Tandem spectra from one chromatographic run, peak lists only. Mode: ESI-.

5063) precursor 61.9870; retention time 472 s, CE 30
61.987/100

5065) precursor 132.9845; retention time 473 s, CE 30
71.013/60
72.992/12
89.023/6
115.003/100

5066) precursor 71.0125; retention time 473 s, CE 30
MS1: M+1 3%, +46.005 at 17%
51.500/6
52.158/6
52.311/7
54.423/6
56.679/6
58.814/6
58.881/6
59.058/6
60.831/6
61.432/6
61.702/6
68.306/7
68.520/7
71.013/100

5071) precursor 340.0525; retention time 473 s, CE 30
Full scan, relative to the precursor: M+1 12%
61.987/100
178.050/8

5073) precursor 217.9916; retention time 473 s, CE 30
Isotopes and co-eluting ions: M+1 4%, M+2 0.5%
115.003/19
133.013/100

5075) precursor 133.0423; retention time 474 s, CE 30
71.013/58
72.992/11
89.023/8
115.003/100

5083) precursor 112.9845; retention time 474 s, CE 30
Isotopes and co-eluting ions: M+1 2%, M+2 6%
80.432/97
86.753/98
88.882/92
94.299/94
101.099/91
101.548/100
101.761/94

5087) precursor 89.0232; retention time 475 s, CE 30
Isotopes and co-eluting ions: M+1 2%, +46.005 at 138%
63.110/5
89.023/100

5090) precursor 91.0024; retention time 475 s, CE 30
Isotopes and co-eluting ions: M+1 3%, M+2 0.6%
61.369/100
81.919/96

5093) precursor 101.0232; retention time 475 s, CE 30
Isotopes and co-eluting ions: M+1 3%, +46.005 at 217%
59.012/32
73.028/100
79.961/28
101.023/41

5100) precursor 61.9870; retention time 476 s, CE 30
61.987/100

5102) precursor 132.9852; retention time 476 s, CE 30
71.013/60
72.992/14
89.023/8
115.003/100

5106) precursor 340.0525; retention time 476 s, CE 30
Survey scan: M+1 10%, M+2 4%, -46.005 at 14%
61.987/100

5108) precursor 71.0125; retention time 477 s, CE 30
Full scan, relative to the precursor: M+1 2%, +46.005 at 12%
59.701/6
61.042/6
65.162/7
71.012/100

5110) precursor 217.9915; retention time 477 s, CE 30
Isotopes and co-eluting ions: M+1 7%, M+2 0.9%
61.987/6
115.003/18
133.013/100

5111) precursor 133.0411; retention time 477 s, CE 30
71.013/57
72.992/9
89.023/7
115.003/100

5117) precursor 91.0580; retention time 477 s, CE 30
50.694/2
51.111/2
56.676/2
72.992/3
91.058/100

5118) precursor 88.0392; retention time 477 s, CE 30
88.039/100

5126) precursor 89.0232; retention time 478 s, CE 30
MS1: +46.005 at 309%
59.013/9
71.013/3
89.023/100

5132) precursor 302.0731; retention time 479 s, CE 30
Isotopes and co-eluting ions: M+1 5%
61.987/100

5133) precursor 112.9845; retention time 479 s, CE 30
62.227/65
68.080/78
75.422/66
85.029/100

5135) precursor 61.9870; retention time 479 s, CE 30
61.987/100

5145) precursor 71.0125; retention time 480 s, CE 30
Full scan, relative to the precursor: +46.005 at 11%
52.465/5
54.116/6
67.508/5
71.013/100

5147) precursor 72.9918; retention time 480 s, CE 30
50.349/6
51.225/7
54.662/6
57.560/6
58.308/7
63.367/6
64.724/6
65.023/6
65.977/6
66.966/6
67.163/7
71.064/7
71.343/6
72.992/100

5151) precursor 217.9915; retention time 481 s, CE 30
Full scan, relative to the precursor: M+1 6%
115.003/20
133.013/100

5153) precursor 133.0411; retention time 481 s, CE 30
71.013/59
72.992/12
89.023/9
115.003/100

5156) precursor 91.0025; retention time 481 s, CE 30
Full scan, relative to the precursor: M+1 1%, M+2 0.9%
56.061/95
78.942/100

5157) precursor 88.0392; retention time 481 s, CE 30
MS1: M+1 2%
52.112/1
57.825/1
61.997/2
88.039/100

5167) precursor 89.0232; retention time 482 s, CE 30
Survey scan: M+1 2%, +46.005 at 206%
59.013/12
89.023/100

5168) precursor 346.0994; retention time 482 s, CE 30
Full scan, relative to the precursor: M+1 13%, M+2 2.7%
61.987/100

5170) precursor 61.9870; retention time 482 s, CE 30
61.987/100

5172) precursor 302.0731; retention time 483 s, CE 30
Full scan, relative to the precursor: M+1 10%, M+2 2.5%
61.987/100
213.372/4

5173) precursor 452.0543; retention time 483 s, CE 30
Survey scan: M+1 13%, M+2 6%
61.987/100

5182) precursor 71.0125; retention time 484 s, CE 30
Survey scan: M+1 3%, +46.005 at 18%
54.213/8
57.298/9
68.387/9
71.013/100

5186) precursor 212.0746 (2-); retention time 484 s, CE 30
53.018/1
53.020/1
61.987/1
63.961/2
64.969/7
92.049/1
98.955/5
136.043/2
141.001/2
146.097/3
148.112/7
156.012/1
212.075/100
216.782/1

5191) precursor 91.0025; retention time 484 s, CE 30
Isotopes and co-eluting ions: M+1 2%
69.575/100
69.837/76
82.231/97

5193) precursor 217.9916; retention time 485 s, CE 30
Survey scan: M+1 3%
115.003/20
133.013/100

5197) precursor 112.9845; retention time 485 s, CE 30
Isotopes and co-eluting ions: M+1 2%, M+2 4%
68.236/57
69.584/55
70.221/52
85.029/100
90.265/54
92.003/56
108.783/57

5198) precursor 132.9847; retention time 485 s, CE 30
71.013/54
72.992/12
89.023/8
115.003/100

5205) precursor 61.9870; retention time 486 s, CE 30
61.987/100

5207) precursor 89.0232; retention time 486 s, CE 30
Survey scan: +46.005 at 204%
53.001/6
89.023/100

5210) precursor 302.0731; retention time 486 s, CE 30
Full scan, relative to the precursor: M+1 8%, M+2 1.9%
61.987/100

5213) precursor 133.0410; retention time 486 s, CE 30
71.013/56
72.992/11
89.023/7
115.003/100

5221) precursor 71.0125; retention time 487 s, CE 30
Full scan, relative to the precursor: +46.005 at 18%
50.440/5
71.013/100

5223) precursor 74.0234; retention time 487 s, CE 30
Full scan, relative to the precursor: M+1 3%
74.023/100

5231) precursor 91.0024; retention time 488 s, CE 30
72.992/100
79.029/40
83.018/41

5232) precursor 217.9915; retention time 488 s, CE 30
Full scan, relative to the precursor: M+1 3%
71.013/4
115.003/21
133.013/100

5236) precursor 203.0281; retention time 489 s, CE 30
61.987/100
118.050/19
139.087/5
141.103/8
185.093/7
203.028/5

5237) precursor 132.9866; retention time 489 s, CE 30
71.013/57
72.992/12
89.023/8
115.003/100

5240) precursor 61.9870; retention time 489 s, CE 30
61.987/100

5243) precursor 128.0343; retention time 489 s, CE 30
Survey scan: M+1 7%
51.208/2
59.838/2
99.926/1
100.238/2
128.034/100

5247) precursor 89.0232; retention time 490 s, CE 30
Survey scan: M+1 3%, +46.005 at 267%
59.013/10
66.342/6
71.013/8
72.616/6
89.023/100

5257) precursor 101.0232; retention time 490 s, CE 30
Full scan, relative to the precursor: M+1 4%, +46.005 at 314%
59.013/25
59.990/19
73.028/100
101.023/52

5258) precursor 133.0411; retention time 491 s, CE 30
71.013/59
72.992/12
89.023/7
115.003/100

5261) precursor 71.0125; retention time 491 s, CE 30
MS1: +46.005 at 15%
69.218/10
71.012/100

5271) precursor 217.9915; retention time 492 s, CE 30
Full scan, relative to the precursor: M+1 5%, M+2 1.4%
115.003/21
133.013/100

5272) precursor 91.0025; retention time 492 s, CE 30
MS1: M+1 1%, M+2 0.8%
54.313/96
54.350/100
59.781/100
80.099/97

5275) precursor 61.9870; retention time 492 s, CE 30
61.987/100

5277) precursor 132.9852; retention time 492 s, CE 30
71.013/54
72.992/10
89.023/6
115.003/100

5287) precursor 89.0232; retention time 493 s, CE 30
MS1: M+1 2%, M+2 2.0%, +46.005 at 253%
59.012/7
60.882/8
71.783/8
76.166/7
89.023/100

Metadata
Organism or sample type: Arabidopsis thaliana
Instrument: Thermo Q Exactive HF hybrid Orbitrap
Material: plant tissue
Method: HILIC amide, negative mode
Study: Arabidopsis Nit1 knockout metabolomics
Accession: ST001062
